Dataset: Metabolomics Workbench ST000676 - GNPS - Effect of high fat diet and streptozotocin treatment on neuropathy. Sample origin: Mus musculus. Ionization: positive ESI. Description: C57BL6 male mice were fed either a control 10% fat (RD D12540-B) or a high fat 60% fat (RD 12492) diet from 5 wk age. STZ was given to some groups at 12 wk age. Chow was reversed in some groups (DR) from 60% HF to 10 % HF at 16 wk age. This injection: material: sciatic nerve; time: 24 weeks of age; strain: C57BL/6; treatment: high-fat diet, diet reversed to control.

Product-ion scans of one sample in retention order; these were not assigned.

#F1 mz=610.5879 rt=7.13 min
59.064 15
252.271 4
264.269 21
282.279 2
312.258 2
338.283 2
339.284 2
534.523 4
562.559 4
574.559 12
575.495 8
592.564 50
593.506 2
610.586 100

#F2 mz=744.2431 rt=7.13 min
184.073 19
603.535 100

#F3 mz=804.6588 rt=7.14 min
184.073 14
619.565 5
703.542 4
746.606 100
804.652 29

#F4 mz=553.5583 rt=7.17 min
252.270 4
253.272 4
264.270 43
265.273 45
282.280 6
283.284 6
505.518 3
517.517 13
535.529 100

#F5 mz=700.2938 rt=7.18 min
311.256 88
313.274 44
337.278 68
390.280 64
559.494 100

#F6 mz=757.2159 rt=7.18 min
252.272 9
264.271 50
265.273 49
266.274 20
575.565 31
576.567 100
577.566 58
587.538 20
588.536 47
593.581 11
594.581 43
595.584 47
615.565 16
616.567 22

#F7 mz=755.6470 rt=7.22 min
252.268 6
253.271 3
264.269 43
265.273 29
282.278 3
563.561 14
574.557 18
575.560 100
576.574 3
577.575 16
592.564 6
593.570 33
613.555 4
614.558 49

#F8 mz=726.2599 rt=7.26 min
308.304 3
337.269 41
339.291 100
388.260 64
390.263 6
390.279 6
392.287 16
420.316 6
462.296 4
563.544 7
585.519 39
585.546 17
682.511 7
708.550 13

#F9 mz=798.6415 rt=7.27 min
184.073 4
262.252 7
264.269 5
588.575 5
600.572 32
602.585 4
618.582 39
636.587 6
657.572 5
780.634 100
798.636 72

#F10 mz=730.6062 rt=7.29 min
337.273 3
338.275 5
339.289 56
340.293 79
341.295 51
390.277 28
391.279 45
392.283 28
463.301 6
464.304 5
587.538 5
588.541 8
589.549 100
712.548 9

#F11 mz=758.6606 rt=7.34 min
184.073 4
264.269 14
265.273 15
266.276 5
559.562 3
560.568 11
576.574 6
577.574 12
578.578 33
596.584 5
740.630 100

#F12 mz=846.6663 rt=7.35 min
184.073 10
788.617 100
846.664 30

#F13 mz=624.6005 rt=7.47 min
59.063 8
250.254 4
252.265 5
264.269 29
282.279 4
566.559 3
576.568 9
588.572 25
606.582 92
624.605 100

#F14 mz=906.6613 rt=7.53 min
264.271 8
428.319 6
488.346 10
490.359 9
628.635 5
646.639 10
646.663 8
721.595 5
788.604 12
808.707 100
826.682 5
826.718 23
846.610 8
848.650 7

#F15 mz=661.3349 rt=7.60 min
203.179 9
204.181 5
269.223 7
270.232 8
287.239 17
288.240 16
313.274 7
339.289 97
340.293 100
361.274 18
362.277 21
388.291 5
626.524 28
644.529 85

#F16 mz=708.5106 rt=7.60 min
439.203 4
495.265 19
551.328 23
607.390 33
663.453 65
708.511 100

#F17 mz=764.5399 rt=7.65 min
102.128 23
184.073 3
495.268 9
551.326 15
607.387 29
663.452 100

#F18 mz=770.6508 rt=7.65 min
184.074 4
250.252 3
264.267 20
560.574 4
572.580 9
590.586 44
608.603 6
629.555 3
752.638 100
770.643 77

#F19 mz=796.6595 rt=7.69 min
262.254 9
264.268 8
598.589 11
616.601 32
634.614 6
655.563 8
778.648 100
796.663 77

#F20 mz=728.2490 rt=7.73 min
337.269 3
339.290 100
390.277 50
462.295 7
587.538 33
710.562 6

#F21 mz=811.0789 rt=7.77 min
184.073 27
264.268 28
265.272 13
612.616 9
627.583 29
629.600 17
630.613 100
631.622 20
648.626 84
649.626 11
670.592 5
751.584 34
792.672 28
793.673 10

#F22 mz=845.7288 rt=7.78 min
184.073 19
648.615 3
660.601 21
661.612 5
787.667 100
810.671 15
828.676 11

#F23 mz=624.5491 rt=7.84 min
263.239 4
264.268 17
265.271 21
266.264 4
266.279 7
327.286 40
337.273 31
339.288 10
588.581 7
588.616 7
589.519 72
605.599 6
606.608 100
607.632 6

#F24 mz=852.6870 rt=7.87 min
184.073 5
264.269 5
654.617 19
672.632 23
834.677 88
852.681 100

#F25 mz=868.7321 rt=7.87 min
59.064 3
264.269 4
612.605 4
630.620 14
648.630 2
792.671 33
810.683 9
865.961 1
868.733 100

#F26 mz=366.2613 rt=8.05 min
88.113 100
284.281 3

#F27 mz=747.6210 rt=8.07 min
103.089 7
125.006 3
184.072 60
185.073 10
605.545 9
606.558 100
606.608 10
628.614 4
729.480 3

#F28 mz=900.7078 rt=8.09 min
184.073 10
618.619 4
715.660 26
780.670 6
842.660 100

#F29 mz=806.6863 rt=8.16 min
184.073 100
185.077 26
186.078 19
264.266 29
278.289 7
626.600 5
626.631 18
628.646 5
644.628 12
804.119 6

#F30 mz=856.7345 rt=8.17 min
59.064 5
184.073 100
264.268 10
618.619 20
657.640 5
658.638 19
659.597 8
675.644 6
676.650 27
694.656 5
780.669 54
798.676 13
838.701 92
853.947 6

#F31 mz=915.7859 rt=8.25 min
88.113 3
184.074 7
630.613 6
648.636 5
810.690 17
815.700 18
828.696 7
856.669 5
857.680 91
915.794 100

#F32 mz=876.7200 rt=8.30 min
184.074 9
354.410 4
689.646 9
690.648 17
691.649 100
818.661 81

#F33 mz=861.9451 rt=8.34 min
354.409 100
861.946 30

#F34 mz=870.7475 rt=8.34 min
59.063 9
125.000 4
184.073 100
264.269 11
606.448 3
614.624 10
632.634 42
650.645 7
794.685 95
812.698 28
867.920 14

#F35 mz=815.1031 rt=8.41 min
184.073 61
264.268 16
265.272 15
266.275 5
615.628 3
616.630 11
632.635 4
633.636 11
634.641 43
652.659 12
796.694 100
797.696 12

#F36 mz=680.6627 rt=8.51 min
383.315 14
407.316 19
409.331 4
439.204 5
495.264 23
551.327 25
575.502 21
607.391 33
662.649 4
663.455 100
680.667 10

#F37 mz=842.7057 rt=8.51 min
184.074 12
264.270 8
632.629 4
644.634 23
646.649 4
662.648 28
680.677 7
824.699 71
842.700 100

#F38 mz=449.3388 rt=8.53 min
59.063 76
336.185 3
355.417 3
428.350 2
428.841 2
449.338 100

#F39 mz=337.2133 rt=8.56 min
59.063 100
201.051 5
279.094 8
337.212 58

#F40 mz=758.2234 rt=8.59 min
184.072 8
221.080 3
281.052 15
339.289 4
341.015 7
355.066 5
367.324 2
369.341 3
415.033 5
420.328 2
429.088 7
503.106 10
617.588 3
758.221 100

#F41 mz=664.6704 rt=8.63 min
264.266 10
341.303 7
440.204 13
495.269 14
496.267 39
551.332 11
552.331 47
606.614 11
607.392 9
608.393 63
629.539 7
646.665 69
647.660 8
664.678 100

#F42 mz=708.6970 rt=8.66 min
59.063 5
495.276 3
551.322 2
607.382 3
632.675 3
650.625 3
650.673 12
650.695 6
663.456 6
690.660 4
690.684 7
691.464 2
691.493 4
708.695 100

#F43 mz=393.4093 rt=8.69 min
57.072 2
71.086 2
149.023 43
150.026 39
151.029 25
167.034 6
168.035 4
169.039 5
263.149 4
280.165 8
281.161 6
375.400 2
376.258 17
393.408 100

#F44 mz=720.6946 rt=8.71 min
184.074 10
341.305 7
342.313 9
343.316 7
418.336 5
419.343 7
421.338 17
579.531 53
601.519 13
605.549 100
662.683 40
685.589 6
702.675 8
703.616 24

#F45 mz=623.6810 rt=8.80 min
88.113 14
536.578 100
623.681 36

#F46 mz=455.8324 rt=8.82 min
321.209 100
354.423 3
407.315 16
455.834 42

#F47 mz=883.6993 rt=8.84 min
184.073 11
689.644 3
711.633 7
835.614 14
872.712 100
873.715 7
883.700 31

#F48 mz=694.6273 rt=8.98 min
337.276 7
339.288 13
341.305 4
393.344 4
395.353 15
397.367 12
579.531 100
636.657 4
659.595 70
677.602 5

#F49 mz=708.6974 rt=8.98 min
59.063 8
407.315 10
409.331 13
411.346 11
435.340 4
437.354 4
575.501 10
603.542 13
621.648 4
632.634 6
650.638 8
663.458 3
691.569 5
708.689 100

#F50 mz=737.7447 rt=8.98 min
88.113 13
179.000 6
432.289 11
579.527 8
632.631 7
650.631 16
650.659 12
650.676 10
702.561 11
702.578 8
720.500 6
720.558 11
720.596 10
737.741 100

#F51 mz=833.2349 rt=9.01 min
184.074 4
221.083 3
281.051 5
282.050 4
355.068 11
356.069 9
504.115 3
648.585 2
689.621 2
690.644 6
691.648 24
692.653 17
774.568 2
833.243 100

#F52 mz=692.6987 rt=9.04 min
59.063 8
301.140 13
302.145 9
413.267 22
413.463 2
414.270 33
577.522 50
605.648 2
634.653 6
656.652 2
674.700 3
692.705 100

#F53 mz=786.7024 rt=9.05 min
88.113 32
184.072 100
392.290 13
395.353 32
508.578 11
522.343 4
601.518 10
606.620 14
624.615 12
624.639 8
645.613 11
699.587 7
768.642 11
768.676 4

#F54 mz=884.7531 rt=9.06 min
184.073 35
292.298 4
320.330 6
674.674 5
686.682 25
704.690 34
712.624 4
779.719 9
797.555 4
836.616 8
866.738 100
872.709 40
873.712 61
874.716 37

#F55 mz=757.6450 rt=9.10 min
59.064 3
184.074 1
368.324 1
419.303 1
478.534 12
479.537 21
577.566 1
603.527 1
698.460 1
698.497 3
699.592 3
699.676 1
739.639 1
757.646 100

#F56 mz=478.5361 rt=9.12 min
88.113 17
478.534 100

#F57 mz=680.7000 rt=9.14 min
439.206 5
495.264 21
551.326 24
607.389 33
622.647 19
663.452 100
680.701 14

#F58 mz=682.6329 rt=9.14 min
339.287 5
383.348 7
411.386 9
496.259 5
496.284 5
497.273 13
552.334 8
553.333 8
609.400 28
624.661 13
647.593 27
665.459 100
665.635 6
682.634 72

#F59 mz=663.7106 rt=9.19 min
327.081 4
383.141 10
439.204 25
495.265 88
551.328 85
576.604 23
607.391 100

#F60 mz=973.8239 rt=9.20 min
184.074 9
872.713 60
873.714 6
886.724 100
914.660 5
